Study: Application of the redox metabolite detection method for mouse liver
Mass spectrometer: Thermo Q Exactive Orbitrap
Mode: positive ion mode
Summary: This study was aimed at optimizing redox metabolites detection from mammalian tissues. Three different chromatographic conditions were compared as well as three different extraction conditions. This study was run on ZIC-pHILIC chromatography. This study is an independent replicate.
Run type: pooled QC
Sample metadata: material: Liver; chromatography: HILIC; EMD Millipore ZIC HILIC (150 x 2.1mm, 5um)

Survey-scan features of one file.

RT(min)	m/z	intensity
17.48	306.300	1.5e4
17.48	84.044	1.5e4
17.48	196.126	1.4e4
17.48	342.861	1.4e4
17.51	125.038	1.9e4
17.51	293.174	1.8e4
17.51	129.091	1.7e4
17.51	353.918	1.6e4
17.51	148.025	1.6e4
17.53	317.149	2.2e4
17.53	193.123	1.9e4
17.53	517.429	1.9e4
17.53	539.163	1.9e4
17.53	145.019	1.6e4
17.53	89.071	1.5e4
17.53	267.172	1.4e4
17.56	260.997	2.0e4
17.56	162.100	1.9e4
17.56	140.959	1.6e4
17.56	262.165	1.6e4
17.58	352.921	3.2e4
17.58	557.246	2.2e4
17.58	155.070	1.9e4
17.58	148.061	1.8e4
17.58	152.107	1.6e4
17.58	137.071	1.3e4
17.61	453.903	2.2e4
17.61	359.922	1.7e4
17.61	165.091	1.7e4
17.61	832.239	1.6e4
17.61	149.096	1.4e4
17.61	196.091	1.3e4
17.63	375.925	2.9e4
17.63	222.113	2.5e4
17.63	221.138	2.3e4
17.63	144.175	1.7e4
17.63	172.141	1.4e4
17.63	200.173	1.2e4
17.66	482.405	2.1e4
17.66	230.139	1.7e4
17.66	224.186	1.6e4
17.66	210.112	1.6e4
17.66	166.046	1.2e4
17.69	465.377	1.9e4
17.69	161.093	1.9e4
17.69	173.081	1.9e4
17.69	141.128	1.6e4
17.69	335.945	1.3e4
17.71	164.128	2.0e4
17.71	197.117	1.8e4
17.71	240.180	1.3e4
17.74	300.897	2.0e4
17.74	380.241	1.3e4
17.76	181.939	3.6e4
17.76	133.101	2.7e4
17.76	448.350	1.8e4
17.76	254.994	1.7e4
17.76	270.279	1.7e4
17.76	269.005	1.5e4
17.76	305.252	1.4e4
17.76	158.081	1.1e4
17.79	375.937	5.3e4
17.79	98.984	5.2e4
17.79	157.086	2.9e4
17.79	222.966	2.3e4
17.79	155.082	1.2e4
17.81	170.154	2.1e4
17.81	84.044	1.5e4
17.81	370.982	1.4e4
17.81	221.074	1.3e4
17.84	215.164	2.5e4
17.84	412.850	2.3e4
17.84	400.350	1.5e4
17.84	297.948	1.5e4
17.86	220.199	1.7e4
17.86	201.160	1.3e4
17.89	126.055	4.5e4
17.89	300.923	3.2e4
17.89	250.994	2.5e4
17.89	179.990	2.4e4
17.89	211.133	1.9e4
17.89	136.112	1.4e4
17.89	326.147	1.4e4
17.91	378.901	3.7e4
17.91	413.884	2.7e4
17.91	116.002	2.2e4
17.91	210.170	2.1e4
17.91	211.097	2.1e4
17.91	374.866	1.9e4
17.94	98.984	4.8e4
17.94	200.201	2.1e4
17.94	194.154	2.1e4
17.94	275.164	2.0e4
17.94	708.488	1.6e4
17.94	185.092	1.6e4
17.96	535.265	2.2e4
17.96	208.133	1.7e4
17.96	200.128	1.5e4
17.96	89.071	1.3e4
17.99	280.175	1.5e4
17.99	298.922	1.5e4
18.01	235.154	2.3e4
18.01	624.235	2.1e4
18.01	223.169	1.8e4
18.01	91.054	1.8e4
18.01	197.117	1.7e4
18.01	173.017	1.5e4
18.01	83.086	1.4e4
18.04	227.201	2.2e4
18.04	125.038	2.1e4
18.04	539.164	1.6e4
18.06	256.984	4.3e4
18.06	117.102	2.5e4
18.06	234.134	2.1e4
18.06	184.133	1.7e4
18.06	337.940	1.6e4
18.06	160.120	1.3e4
18.06	482.405	1.3e4
18.09	98.984	4.4e4
18.09	212.165	2.1e4
18.11	351.937	7.4e4
18.11	111.055	2.2e4
18.11	163.112	2.0e4
18.11	352.971	1.7e4
18.11	230.139	1.5e4
18.14	139.050	5.1e4
18.14	311.945	4.2e4
18.14	221.017	3.4e4
18.14	346.982	2.8e4
18.14	260.997	1.8e4
18.14	159.157	1.4e4
18.16	251.070	2.5e4
18.16	157.086	2.2e4
18.16	137.060	1.6e4
18.16	158.081	1.6e4
18.16	346.031	1.6e4
18.19	98.984	5.1e4
18.19	172.141	1.6e4
18.19	173.081	1.4e4
18.19	400.350	1.3e4
18.19	225.149	1.2e4
18.21	759.221	2.9e4
18.21	230.175	2.4e4
18.21	526.431	1.8e4
18.21	140.126	1.7e4
18.21	305.268	1.6e4
18.24	159.100	2.0e4
18.24	193.159	1.9e4
18.24	167.045	1.7e4
18.24	338.894	1.7e4
18.24	499.205	1.6e4
18.26	125.037	2.1e4
18.26	353.120	1.5e4
18.26	175.097	1.3e4
18.29	233.968	7.0e4
18.29	174.113	2.0e4
18.29	488.358	2.0e4
18.29	124.059	1.3e4
18.29	220.199	1.2e4
18.31	551.218	2.3e4
18.31	112.076	1.9e4
18.34	350.326	2.1e4
18.34	144.043	2.0e4
18.34	221.074	1.9e4
18.34	312.900	1.8e4
18.34	166.065	1.7e4
18.34	116.053	1.6e4
18.34	280.175	1.3e4
18.36	163.112	2.0e4
18.36	186.113	1.9e4
18.36	344.034	1.8e4
18.36	124.097	1.8e4
18.36	201.112	1.8e4
18.36	125.060	1.8e4
18.36	194.154	1.8e4
18.36	266.123	1.2e4
18.39	148.061	1.8e4
18.39	269.005	1.5e4
18.39	294.206	1.5e4
18.39	278.928	1.2e4
18.41	624.235	2.8e4
18.41	254.175	1.9e4
18.41	200.173	1.8e4
18.41	100.039	1.6e4
18.44	125.037	1.8e4
18.46	223.064	2.3e4
18.46	262.165	1.6e4
18.46	286.212	1.4e4
18.49	155.990	2.3e4
18.49	438.379	2.0e4
18.49	482.405	1.9e4
18.49	213.149	1.6e4
18.49	212.212	1.6e4
18.49	360.864	1.3e4
18.51	175.133	2.1e4
18.51	412.850	2.0e4
18.51	195.975	1.8e4
18.54	157.086	2.9e4
18.54	182.009	2.3e4
18.54	231.159	2.0e4
18.54	268.191	1.9e4
18.54	145.134	1.9e4
18.54	152.071	1.8e4
18.54	234.149	1.7e4
18.54	145.122	1.6e4
18.54	380.872	1.2e4
18.57	126.055	4.4e4
18.57	418.893	2.3e4
18.57	179.092	1.8e4
18.57	200.128	1.8e4
18.57	137.071	1.8e4
18.57	161.093	1.7e4
18.57	124.041	1.6e4
18.57	140.959	1.6e4
18.57	211.133	1.5e4
18.57	84.044	1.4e4
18.59	334.873	3.1e4
18.59	74.097	2.8e4
18.59	195.983	2.4e4
18.59	338.894	2.1e4
18.59	346.032	1.9e4
18.59	151.076	1.9e4
18.59	193.123	1.8e4
18.59	199.097	1.6e4
18.59	456.814	1.6e4
18.59	255.232	1.5e4
18.59	207.174	1.2e4
18.62	438.841	2.5e4
18.62	204.160	2.2e4
18.62	335.907	2.1e4
18.62	152.107	2.1e4
18.62	211.952	1.9e4
18.62	460.269	1.8e4
18.62	551.218	1.7e4
18.62	416.872	1.5e4
18.62	227.128	1.4e4
18.64	158.165	2.8e4
18.64	179.128	2.5e4
18.64	189.149	2.3e4
18.64	686.200	2.1e4
18.64	155.070	2.0e4
18.64	317.149	2.0e4
18.64	89.107	1.9e4
18.64	220.199	1.8e4
18.64	172.141	1.6e4
18.67	211.097	1.9e4
18.67	173.081	1.8e4
18.67	167.082	1.6e4
18.67	189.123	1.2e4
18.69	139.050	4.4e4
18.69	154.134	2.6e4
18.69	157.029	2.0e4
18.69	137.025	1.6e4
18.69	297.948	1.6e4
18.69	376.900	1.4e4
18.72	254.994	1.7e4
18.72	229.143	1.6e4
18.72	198.149	1.4e4
18.72	308.279	1.2e4
18.74	539.163	1.9e4
18.74	403.305	1.9e4
18.74	480.234	1.9e4
18.74	203.143	1.7e4
18.74	136.112	1.7e4
18.77	173.165	2.4e4
18.77	219.971	2.2e4
18.77	293.174	2.0e4
18.77	125.038	1.8e4
18.77	499.205	1.7e4
18.77	184.133	1.5e4
18.79	129.091	2.0e4
18.79	91.054	1.6e4
18.82	157.086	1.9e4
18.82	210.112	1.7e4
18.82	168.102	1.5e4
18.82	444.846	1.5e4
18.82	270.279	1.4e4
18.82	143.118	1.2e4
18.84	215.164	2.1e4
18.84	197.117	2.0e4
18.84	199.133	1.8e4
18.84	193.159	1.8e4
18.84	114.055	1.6e4
18.84	278.928	1.5e4
18.84	256.176	1.3e4
18.89	180.003	2.6e4
18.89	570.458	2.0e4
18.89	456.814	1.6e4
18.89	449.366	1.6e4
18.89	153.066	1.4e4
18.92	340.916	3.6e4
18.92	157.085	2.4e4
18.92	116.017	2.1e4
18.92	279.180	1.6e4
18.92	280.175	1.5e4
18.92	300.201	1.4e4
18.94	98.984	5.3e4
18.94	375.902	2.5e4
18.94	87.044	2.1e4
18.94	202.144	1.8e4
18.94	412.850	1.7e4
18.94	185.092	1.4e4
18.97	174.001	5.9e4
18.97	260.912	2.2e4
18.97	446.845	1.9e4
18.97	140.107	1.9e4
18.97	159.100	1.8e4
18.97	118.065	1.7e4
18.99	378.874	3.7e4
18.99	422.864	3.7e4
18.99	238.099	2.4e4
18.99	212.165	2.2e4
18.99	208.133	1.9e4
19.02	457.158	3.1e4
19.02	100.039	1.9e4
19.02	155.991	1.9e4
19.02	434.832	1.5e4
19.04	154.123	1.8e4
19.04	165.091	1.8e4
19.07	251.070	2.3e4
19.07	179.991	1.9e4
19.07	179.092	1.6e4
19.07	108.081	1.5e4
19.09	215.974	3.1e4
19.09	200.951	2.5e4
19.09	448.290	2.5e4
19.09	535.265	2.0e4
19.09	173.165	2.0e4
19.09	198.962	2.0e4
19.09	371.315	1.6e4
19.09	346.031	1.6e4
19.12	98.984	6.3e4
19.12	422.839	1.9e4
19.12	327.078	1.9e4
19.12	125.037	1.6e4
19.12	175.097	1.6e4
19.12	108.044	1.4e4
19.12	227.128	1.3e4
19.14	196.967	4.5e4
19.14	144.043	2.0e4
19.14	155.070	2.0e4
19.14	551.218	1.8e4
19.14	302.869	1.5e4
19.17	322.905	2.2e4
19.17	260.149	1.4e4
19.17	137.025	1.3e4
19.17	448.349	1.2e4
19.19	139.050	5.5e4
19.19	400.857	3.6e4
19.19	100.024	1.2e4
19.22	297.926	2.7e4
19.22	322.295	2.2e4
19.22	157.086	2.2e4
19.22	254.994	2.0e4
19.22	298.922	1.8e4
19.22	376.060	1.5e4
19.24	126.055	4.5e4
19.24	214.940	2.8e4
19.24	171.102	2.2e4
19.24	213.149	2.0e4
19.24	436.342	1.9e4
19.24	516.426	1.4e4
19.24	211.133	1.4e4
19.24	326.147	1.3e4
19.27	125.060	2.4e4
19.27	202.934	2.3e4
19.27	164.930	2.2e4
19.27	214.180	2.0e4
19.27	96.081	1.5e4
19.27	344.887	1.3e4
19.29	342.861	2.3e4
19.29	129.091	2.2e4
19.29	145.019	1.7e4
19.29	146.081	1.6e4
19.29	187.097	1.6e4
19.29	84.044	1.5e4
19.29	127.087	1.4e4
19.32	182.009	1.9e4
19.32	440.837	1.8e4
19.32	184.133	1.8e4
19.32	104.107	1.8e4
19.32	406.887	1.3e4
19.34	464.144	3.0e4
19.34	194.154	2.0e4
19.34	193.159	1.8e4
19.34	100.039	1.6e4
19.37	184.073	6.1e4
19.37	98.984	5.6e4
19.37	280.911	3.5e4
19.37	164.128	2.6e4
19.37	202.144	1.9e4
19.37	211.097	1.8e4
19.37	114.055	1.8e4
19.37	460.269	1.6e4
19.39	405.300	1.9e4
19.39	320.904	1.9e4
19.39	620.436	1.7e4
19.39	196.118	1.7e4
19.39	197.117	1.6e4
19.39	664.462	1.3e4
